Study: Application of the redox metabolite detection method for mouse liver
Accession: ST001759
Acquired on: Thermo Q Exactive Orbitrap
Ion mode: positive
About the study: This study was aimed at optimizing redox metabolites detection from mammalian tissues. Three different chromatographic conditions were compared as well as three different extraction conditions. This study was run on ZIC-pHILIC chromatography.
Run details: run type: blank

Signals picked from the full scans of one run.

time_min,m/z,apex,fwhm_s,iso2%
17.61,145.122,1.9e4,47,-
17.61,125.060,1.8e4,77,-
17.61,180.003,1.6e4,33,-
17.61,212.149,1.5e4,11,-
17.63,151.075,2.0e4,29,-
17.63,686.200,2.0e4,53,-
17.63,266.914,1.9e4,12,-
17.63,359.922,1.8e4,30,-
17.63,159.157,1.8e4,74,-
17.63,120.089,1.5e4,17,-
17.63,221.074,1.5e4,23,-
17.63,329.015,1.4e4,20,-
17.63,156.077,1.4e4,14,-
17.66,314.146,1.9e4,15,-
17.66,124.059,1.4e4,17,-
17.66,250.891,1.4e4,11,-
17.68,234.134,1.9e4,24,-
17.68,140.107,1.8e4,12,-
17.71,118.065,2.0e4,15,-
17.71,152.107,1.9e4,15,-
17.71,166.098,1.7e4,6,-
17.71,488.300,1.6e4,23,-
17.71,476.394,1.5e4,23,-
17.73,112.076,1.4e4,18,-
17.73,175.112,1.3e4,9,-
17.73,149.096,1.3e4,14,-
17.76,346.982,2.6e4,173,-
17.76,394.352,1.9e4,15,-
17.76,155.154,1.9e4,24,-
17.76,570.456,1.8e4,12,-
17.76,204.123,1.6e4,14,-
17.76,224.186,1.1e4,11,-
17.78,148.025,1.9e4,20,-
17.78,297.948,1.8e4,27,-
17.78,195.138,1.7e4,27,-
17.78,260.997,1.6e4,50,-
17.78,183.939,1.3e4,8,-
17.78,262.165,1.3e4,12,-
17.78,202.144,1.3e4,17,-
17.78,364.136,1.1e4,15,-
17.81,96.081,2.1e4,17,-
17.81,353.917,2.1e4,6,-
17.81,223.169,1.9e4,35,-
17.81,124.112,1.7e4,8,-
17.81,231.159,1.4e4,14,-
17.81,229.143,1.4e4,11,-
17.81,336.310,1.3e4,18,-
17.81,146.081,1.3e4,11,-
17.83,156.991,1.5e4,41,-
17.83,198.149,1.2e4,29,-
17.86,179.990,2.3e4,125,-
17.86,234.149,2.0e4,18,-
17.86,424.363,1.8e4,27,-
17.86,180.102,1.8e4,71,-
17.86,182.009,1.3e4,9,-
17.88,137.025,1.9e4,9,-
17.88,499.205,1.8e4,12,-
17.88,211.096,1.3e4,20,-
17.91,760.219,2.1e4,24,-
17.91,212.164,2.1e4,127,-
17.91,124.097,1.4e4,8,-
17.91,284.294,1.3e4,12,-
17.91,84.044,1.1e4,11,-
17.93,251.070,2.3e4,190,-
17.93,219.971,2.0e4,56,-
17.93,247.226,1.8e4,32,-
17.96,254.175,1.9e4,23,-
17.96,268.190,1.8e4,63,-
17.96,199.133,1.7e4,8,-
17.96,157.029,1.5e4,18,-
17.96,159.113,1.1e4,26,-
17.98,250.891,1.7e4,14,-
17.98,121.086,1.5e4,9,-
17.98,145.122,1.5e4,45,-
17.98,193.159,1.5e4,21,-
17.98,390.877,1.3e4,11,-
18.01,100.039,1.7e4,14,-
18.01,156.077,1.7e4,20,-
18.01,400.350,1.6e4,12,-
18.01,294.206,1.5e4,24,-
18.03,335.907,2.6e4,92,-
18.03,337.940,2.2e4,53,-
18.03,327.078,2.1e4,84,-
18.03,159.138,1.8e4,84,-
18.03,121.101,1.7e4,47,-
18.03,89.071,1.7e4,32,-
18.03,200.128,1.7e4,60,-
18.06,297.925,2.0e4,65,-
18.06,166.086,1.9e4,12,-
18.06,217.107,1.9e4,8,-
18.06,550.217,1.7e4,11,-
18.06,154.134,1.7e4,20,-
18.06,227.128,1.7e4,20,-
18.06,256.175,1.6e4,9,-
18.06,240.931,1.5e4,14,-
18.06,380.241,1.4e4,20,-
18.06,266.914,1.4e4,12,-
18.08,376.900,2.0e4,66,-
18.08,144.102,1.8e4,14,-
18.08,185.165,1.6e4,15,-
18.08,138.066,1.4e4,8,-
18.11,230.175,2.2e4,166,-
18.11,88.112,1.8e4,77,-
18.11,112.076,1.8e4,11,-
18.11,156.150,1.7e4,20,-
18.11,352.937,1.6e4,9,-
18.11,137.071,1.5e4,29,-
18.14,297.948,2.1e4,14,-
18.14,278.268,1.9e4,36,-
18.14,201.160,1.9e4,127,-
18.14,227.200,1.8e4,15,-
18.14,539.163,1.5e4,14,-
18.14,698.253,1.5e4,11,-
18.16,116.053,2.3e4,39,-
18.16,111.055,2.2e4,74,-
18.16,137.096,2.0e4,21,-
18.16,182.024,1.9e4,27,-
18.16,460.268,1.8e4,9,-
18.16,99.055,1.7e4,12,-
18.16,415.211,1.7e4,29,-
18.16,304.936,1.7e4,32,-
18.16,96.044,1.7e4,18,-
18.16,152.107,1.7e4,42,-
18.16,152.071,1.6e4,29,-
18.19,230.140,1.8e4,35,-
18.19,117.102,1.8e4,155,-
18.19,124.059,1.8e4,18,-
18.19,89.107,1.6e4,33,-
18.19,374.866,1.6e4,24,-
18.19,480.233,1.4e4,18,-
18.21,392.287,2.2e4,72,-
18.21,125.037,2.2e4,24,-
18.21,234.149,2.1e4,94,-
18.21,165.091,2.1e4,6,-
18.21,155.047,1.8e4,14,-
18.21,118.065,1.8e4,20,-
18.21,184.133,1.7e4,50,-
18.21,174.112,1.7e4,53,-
18.21,322.879,1.7e4,9,-
18.21,164.128,1.6e4,32,-
18.21,209.165,1.3e4,15,-
18.24,127.087,1.7e4,39,-
18.24,125.060,1.6e4,24,-
18.24,338.894,1.4e4,20,-
18.26,312.900,1.9e4,35,-
18.29,208.133,1.7e4,26,-
18.29,204.087,1.3e4,15,-
18.31,231.159,2.2e4,8,-
18.31,269.004,1.7e4,54,-
18.31,84.044,1.3e4,21,-
18.34,151.075,2.0e4,27,-
18.34,112.112,2.0e4,32,-
18.34,359.922,1.9e4,24,-
18.36,195.138,1.9e4,42,-
18.36,166.098,1.5e4,30,-
18.36,302.868,1.3e4,21,-
18.39,285.200,1.9e4,137,-
18.39,476.198,1.9e4,24,-
18.39,550.217,1.8e4,18,-
18.39,400.350,1.6e4,17,-
18.39,297.948,1.5e4,20,-
18.39,552.292,1.3e4,17,-
18.41,136.076,2.1e4,104,-
18.41,154.123,1.8e4,57,-
18.41,142.948,1.7e4,14,-
18.41,197.117,1.7e4,38,-
18.41,108.044,1.6e4,35,-
18.41,180.102,1.6e4,23,-
18.41,156.150,1.5e4,24,-
18.44,185.165,2.0e4,62,-
18.44,235.154,2.0e4,33,-
18.44,200.173,1.5e4,21,-
18.44,138.066,1.5e4,18,-
18.44,240.096,1.4e4,15,-
18.46,350.326,1.7e4,12,-
18.46,160.120,1.7e4,12,-
18.49,293.174,1.9e4,24,-
18.49,195.974,1.8e4,41,-
18.49,126.128,1.6e4,15,-
18.51,499.205,2.3e4,53,-
18.51,376.900,1.6e4,21,-
18.51,112.076,1.6e4,33,-
18.51,199.133,1.5e4,14,-
18.51,198.962,1.4e4,9,-
18.51,210.170,1.2e4,15,-
18.54,89.107,2.1e4,36,-
18.54,116.017,1.8e4,14,-
18.54,220.199,1.6e4,30,-
18.54,214.099,1.5e4,12,-
18.54,164.107,1.4e4,8,-
18.56,251.046,2.5e4,103,-
18.56,239.128,2.3e4,164,-
18.56,179.128,1.8e4,47,-
18.56,708.487,1.6e4,39,-
18.56,124.097,1.6e4,47,-
18.56,167.143,1.5e4,18,-
18.59,200.201,2.4e4,81,-
18.59,111.055,2.1e4,30,-
18.59,339.131,1.6e4,24,-
18.59,153.066,1.4e4,27,-
